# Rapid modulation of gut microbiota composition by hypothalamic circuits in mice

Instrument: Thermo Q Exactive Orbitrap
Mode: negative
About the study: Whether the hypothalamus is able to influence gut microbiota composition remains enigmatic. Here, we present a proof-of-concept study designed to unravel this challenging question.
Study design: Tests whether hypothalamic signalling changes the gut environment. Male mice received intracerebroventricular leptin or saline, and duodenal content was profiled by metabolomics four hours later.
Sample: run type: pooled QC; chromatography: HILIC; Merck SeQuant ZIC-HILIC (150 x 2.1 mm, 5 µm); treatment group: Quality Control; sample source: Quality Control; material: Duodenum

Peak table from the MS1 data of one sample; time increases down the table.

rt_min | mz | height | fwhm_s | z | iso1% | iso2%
9.50 | 208.9865 | 4.2e5 | 65 | - | - | -
9.50 | 375.1707 | 2.9e5 | 13 | - | - | -
9.50 | 134.8959 | 2.6e5 | 45 | - | - | -
9.50 | 200.9554 | 2.1e5 | 86 | - | - | -
9.50 | 153.8697 | 2.1e5 | 16 | - | - | -
9.50 | 361.0909 | 2.1e5 | 13 | - | - | -
9.50 | 197.0229 | 2.0e5 | 19 | - | - | -
9.50 | 209.9348 | 1.9e5 | 26 | - | - | -
9.50 | 259.0666 | 1.8e5 | 10 | - | - | -
9.50 | 413.1440 | 1.7e5 | 13 | - | - | -
9.50 | 80.9947 | 1.5e5 | 39 | - | - | -
9.50 | 155.8668 | 1.4e5 | 13 | - | - | -
9.50 | 199.0201 | 8.4e4 | 16 | - | - | -
9.50 | 164.0131 | 7.6e4 | 19 | - | - | -
9.50 | 202.9526 | 6.2e4 | 80 | - | - | -
9.56 | 293.1140 | 9.2e5 | 13 | - | - | -
9.56 | 291.0664 | 6.7e5 | 10 | - | - | -
9.56 | 133.0098 | 4.1e5 | 13 | - | - | -
9.56 | 415.2196 | 3.4e5 | 13 | - | - | -
9.56 | 454.2668 | 3.2e5 | 13 | - | - | -
9.56 | 387.2250 | 3.2e5 | 16 | - | - | -
9.56 | 91.0272 | 2.9e5 | 48 | - | - | -
9.56 | 210.9836 | 2.4e5 | 70 | - | - | -
9.56 | 423.2011 | 2.3e5 | 13 | - | - | -
9.56 | 355.1989 | 1.4e5 | 22 | - | - | -
9.56 | 480.2227 | 1.2e5 | 19 | - | - | -
9.56 | 541.2985 | 1.2e5 | 13 | - | - | -
9.56 | 228.0107 | 1.1e5 | 16 | - | - | -
9.56 | 399.2251 | 1.1e5 | 29 | - | - | -
9.56 | 237.0620 | 8.5e4 | 13 | - | - | -
9.56 | 177.9139 | 7.2e4 | 57 | - | - | -
9.56 | 94.0121 | 5.4e4 | 68 | - | - | -
9.61 | 316.1515 | 7.9e5 | 16 | 1 | 13 | -
9.61 | 130.9585 | 7.7e5 | 16 | - | - | -
9.61 | 221.9032 | 6.9e5 | 22 | - | - | -
9.61 | 71.0139 | 5.9e5 | 22 | - | - | -
9.61 | 86.0000 | 4.1e5 | 67 | - | - | -
9.61 | 338.1486 | 3.2e5 | 16 | - | - | -
9.61 | 444.2461 | 3.0e5 | 19 | - | - | -
9.61 | 145.0153 | 2.9e5 | 35 | - | - | -
9.61 | 320.1286 | 2.8e5 | 13 | - | - | -
9.61 | 223.9004 | 2.6e5 | 16 | - | - | -
9.61 | 344.1830 | 2.6e5 | 13 | - | - | -
9.61 | 414.2356 | 2.2e5 | 16 | - | - | -
9.61 | 255.0574 | 2.0e5 | 16 | - | - | -
9.61 | 498.2909 | 1.5e5 | 13 | - | - | -
9.61 | 178.9782 | 1.4e5 | 26 | - | - | -
9.61 | 347.1394 | 1.4e5 | 13 | - | - | -
9.61 | 144.9929 | 1.3e5 | 64 | - | - | -
9.61 | 496.1974 | 1.2e5 | 16 | - | - | -
9.61 | 182.9806 | 1.2e5 | 54 | - | - | -
9.61 | 361.1549 | 7.9e4 | 19 | - | - | -
9.61 | 481.2072 | 7.4e4 | 19 | - | - | -
9.61 | 340.1460 | 7.2e4 | 19 | - | - | -
9.61 | 138.8613 | 5.6e4 | 58 | - | - | -
9.66 | 245.1142 | 8.7e5 | 19 | - | - | -
9.66 | 385.2093 | 8.6e5 | 13 | 1 | 19 | -
9.66 | 254.0153 | 5.6e5 | 16 | - | - | -
9.66 | 459.2458 | 5.0e5 | 16 | - | - | -
9.66 | 68.9958 | 4.9e5 | 26 | - | - | -
9.66 | 642.3474 | 4.6e5 | 13 | - | - | -
9.66 | 133.0208 | 4.5e5 | 48 | - | - | -
9.66 | 403.2200 | 3.9e5 | 10 | - | - | -
9.66 | 559.3098 | 3.2e5 | 13 | - | - | -
9.66 | 82.9546 | 3.0e5 | 32 | - | - | -
9.66 | 133.0196 | 2.9e5 | 70 | - | - | -
9.66 | 191.0206 | 2.7e5 | 32 | - | - | -
9.66 | 401.2041 | 2.2e5 | 13 | - | - | -
9.66 | 135.9721 | 1.9e5 | 32 | - | - | -
9.66 | 429.2354 | 1.6e5 | 16 | - | - | -
9.66 | 160.8502 | 1.5e5 | 35 | - | - | -
9.66 | 453.2116 | 1.4e5 | 26 | - | - | -
9.66 | 170.8719 | 1.1e5 | 19 | - | - | -
9.66 | 84.9517 | 1.0e5 | 35 | - | - | -
9.66 | 162.9835 | 1.0e5 | 16 | - | - | -
9.66 | 500.2717 | 1.0e5 | 38 | - | - | -
9.66 | 118.0061 | 7.0e4 | 77 | - | - | -
9.66 | 303.1754 | 6.7e4 | 35 | - | - | -
9.72 | 334.1441 | 8.2e5 | 10 | - | - | -
9.72 | 128.9343 | 7.7e5 | 70 | 1 | 9 | 15
9.72 | 357.2143 | 5.2e5 | 13 | - | - | -
9.72 | 134.8664 | 4.8e5 | 83 | - | - | -
9.72 | 163.8406 | 4.5e5 | 26 | - | - | -
9.72 | 294.1229 | 3.3e5 | 16 | - | - | -
9.72 | 314.1719 | 2.9e5 | 13 | - | - | -
9.72 | 488.2715 | 2.7e5 | 19 | - | - | -
9.72 | 395.1702 | 2.4e5 | 10 | - | - | -
9.72 | 512.2679 | 2.3e5 | 29 | 1 | 31 | -
9.72 | 595.2439 | 2.2e5 | 13 | - | - | -
9.72 | 393.1907 | 2.1e5 | 16 | - | - | -
9.72 | 169.0516 | 2.0e5 | 26 | - | - | -
9.72 | 166.9947 | 1.8e5 | 70 | - | - | -
9.72 | 230.9983 | 1.4e5 | 26 | - | - | -
9.72 | 350.1489 | 1.4e5 | 10 | - | - | -
9.72 | 296.1195 | 1.3e5 | 16 | - | - | -
9.72 | 96.0099 | 1.0e5 | 61 | - | - | -
9.72 | 85.0299 | 8.5e4 | 87 | - | - | -
9.72 | 127.0162 | 7.8e4 | 22 | - | - | -
9.72 | 397.1678 | 7.6e4 | 32 | - | - | -
9.72 | 118.9053 | 6.5e4 | 32 | - | - | -
9.72 | 516.2662 | 6.3e4 | 19 | - | - | -
9.72 | 102.0207 | 5.1e4 | 32 | - | - | -
9.77 | 219.0813 | 7.0e5 | 16 | - | - | -
9.77 | 253.0960 | 6.6e5 | 16 | - | - | -
9.77 | 187.8617 | 5.8e5 | 26 | - | - | -
9.77 | 259.8158 | 5.4e5 | 23 | - | - | -
9.77 | 330.1670 | 5.1e5 | 32 | - | - | -
9.77 | 189.8588 | 4.6e5 | 26 | - | - | -
9.77 | 463.1862 | 3.8e5 | 13 | - | - | -
9.77 | 545.2929 | 3.6e5 | 10 | - | - | -
9.77 | 275.0535 | 3.1e5 | 38 | - | - | -
9.77 | 470.2613 | 2.8e5 | 16 | - | - | -
9.77 | 136.8644 | 2.6e5 | 67 | - | - | -
9.77 | 83.0255 | 2.2e5 | 64 | - | - | -
9.77 | 368.1597 | 1.8e5 | 16 | - | - | -
9.77 | 456.2459 | 1.3e5 | 16 | - | - | -
9.77 | 277.1190 | 1.1e5 | 22 | - | - | -
9.77 | 571.3102 | 5.3e4 | 42 | - | - | -
9.77 | 116.9299 | 4.9e4 | 13 | - | - | -
9.77 | 156.0062 | 4.9e4 | 23 | - | - | -
9.82 | 143.0358 | 5.7e5 | 10 | - | - | -
9.82 | 585.2888 | 3.4e5 | 19 | - | - | -
9.82 | 292.1298 | 3.0e5 | 13 | - | - | -
9.82 | 341.1832 | 2.4e5 | 16 | - | - | -
9.82 | 228.9990 | 2.4e5 | 32 | - | - | -
9.82 | 474.2564 | 1.2e5 | 26 | - | - | -
9.82 | 84.9912 | 9.2e4 | 67 | - | - | -
9.82 | 529.2973 | 9.2e4 | 29 | - | - | -
9.82 | 92.0106 | 8.8e4 | 61 | - | - | -
9.82 | 193.9972 | 8.8e4 | 23 | - | - | -
9.82 | 205.0360 | 8.4e4 | 131 | - | - | -
9.82 | 90.9866 | 5.9e4 | 70 | - | - | -
9.82 | 82.9466 | 4.9e4 | 51 | - | - | -
9.88 | 131.0362 | 7.4e5 | 16 | - | - | -
9.88 | 87.0093 | 6.8e5 | 54 | - | - | -
9.88 | 149.0465 | 5.9e5 | 16 | - | - | -
9.88 | 90.0284 | 3.2e5 | 26 | - | - | -
9.88 | 293.0486 | 2.5e5 | 13 | - | - | -
9.88 | 445.2302 | 2.5e5 | 26 | - | - | -
9.88 | 405.1802 | 1.9e5 | 13 | - | - | -
9.88 | 165.0417 | 1.5e5 | 16 | - | - | -
9.88 | 313.0533 | 1.3e5 | 13 | - | - | -
9.88 | 125.0256 | 1.3e5 | 16 | - | - | -
9.88 | 428.2512 | 7.8e4 | 38 | - | - | -
9.88 | 502.2510 | 6.8e4 | 32 | - | - | -
9.88 | 499.2894 | 6.2e4 | 16 | - | - | -
9.93 | 401.2044 | 5.7e5 | 13 | - | - | -
9.93 | 332.1827 | 5.7e5 | 19 | - | - | -
9.93 | 302.1720 | 5.0e5 | 38 | - | - | -
9.93 | 417.2356 | 2.4e5 | 13 | - | - | -
9.93 | 394.1624 | 2.2e5 | 13 | - | - | -
9.93 | 391.1656 | 1.9e5 | 16 | - | - | -
9.93 | 387.1886 | 1.7e5 | 16 | - | - | -
9.93 | 133.0227 | 1.6e5 | 19 | - | - | -
9.93 | 486.2567 | 1.2e5 | 32 | - | - | -
9.93 | 326.1302 | 1.1e5 | 32 | - | - | -
9.93 | 91.0289 | 1.1e5 | 29 | - | - | -
9.93 | 256.9856 | 9.4e4 | 16 | - | - | -
9.93 | 206.0498 | 8.5e4 | 16 | - | - | -
9.93 | 121.0055 | 5.9e4 | 41 | - | - | -
9.93 | 91.0214 | 5.3e4 | 32 | - | - | -
9.99 | 386.2044 | 6.7e5 | 13 | - | - | -
9.99 | 329.1831 | 6.0e5 | 16 | - | - | -
9.99 | 333.1223 | 5.0e5 | 9 | - | - | -
9.99 | 316.1514 | 3.9e5 | 16 | - | - | -
9.99 | 324.1332 | 3.7e5 | 54 | - | - | -
9.99 | 531.2785 | 3.2e5 | 13 | - | - | -
9.99 | 365.1600 | 3.2e5 | 13 | - | - | -
9.99 | 359.1936 | 2.6e5 | 51 | - | - | -
9.99 | 412.2204 | 2.4e5 | 13 | - | - | -
9.99 | 80.9724 | 2.4e5 | 32 | - | - | -
9.99 | 430.2307 | 1.9e5 | 16 | - | - | -
9.99 | 358.1176 | 1.9e5 | 16 | - | - | -
9.99 | 238.0209 | 8.5e4 | 29 | - | - | -
9.99 | 88.9886 | 8.0e4 | 57 | - | - | -
10.04 | 317.0101 | 3.6e5 | 16 | - | - | -
10.04 | 182.0467 | 2.6e5 | 13 | - | - | -
10.04 | 179.0679 | 1.7e5 | 16 | - | - | -
10.04 | 190.9292 | 1.7e5 | 48 | - | - | -
10.04 | 179.0360 | 9.9e4 | 41 | - | - | -
10.04 | 460.2413 | 9.0e4 | 32 | - | - | -
10.04 | 90.9884 | 7.3e4 | 25 | - | - | -
10.04 | 177.0350 | 5.6e4 | 54 | - | - | -
10.09 | 245.9842 | 7.9e5 | 35 | - | - | -
10.09 | 300.1566 | 1.0e5 | 16 | - | - | -
10.09 | 133.0255 | 7.5e4 | 38 | - | - | -
10.14 | 249.0913 | 3.7e5 | 13 | - | - | -
10.14 | 353.1413 | 2.6e5 | 13 | - | - | -
10.14 | 278.1145 | 2.6e5 | 9 | - | - | -
10.14 | 378.1630 | 2.6e5 | 16 | - | - | -
10.14 | 296.9812 | 1.7e5 | 29 | - | - | -
10.14 | 273.0200 | 1.6e5 | 38 | - | - | -
10.14 | 390.8703 | 1.5e5 | 32 | - | - | -
10.14 | 360.1777 | 1.4e5 | 22 | - | - | -
10.14 | 471.2570 | 1.3e5 | 13 | - | - | -
10.14 | 132.9556 | 1.2e5 | 35 | - | - | -
10.14 | 102.9578 | 1.0e5 | 64 | - | - | -
10.14 | 133.0574 | 6.9e4 | 19 | - | - | -
10.14 | 310.9318 | 4.8e4 | 38 | - | - | -
10.14 | 199.0019 | 4.1e4 | 19 | - | - | -
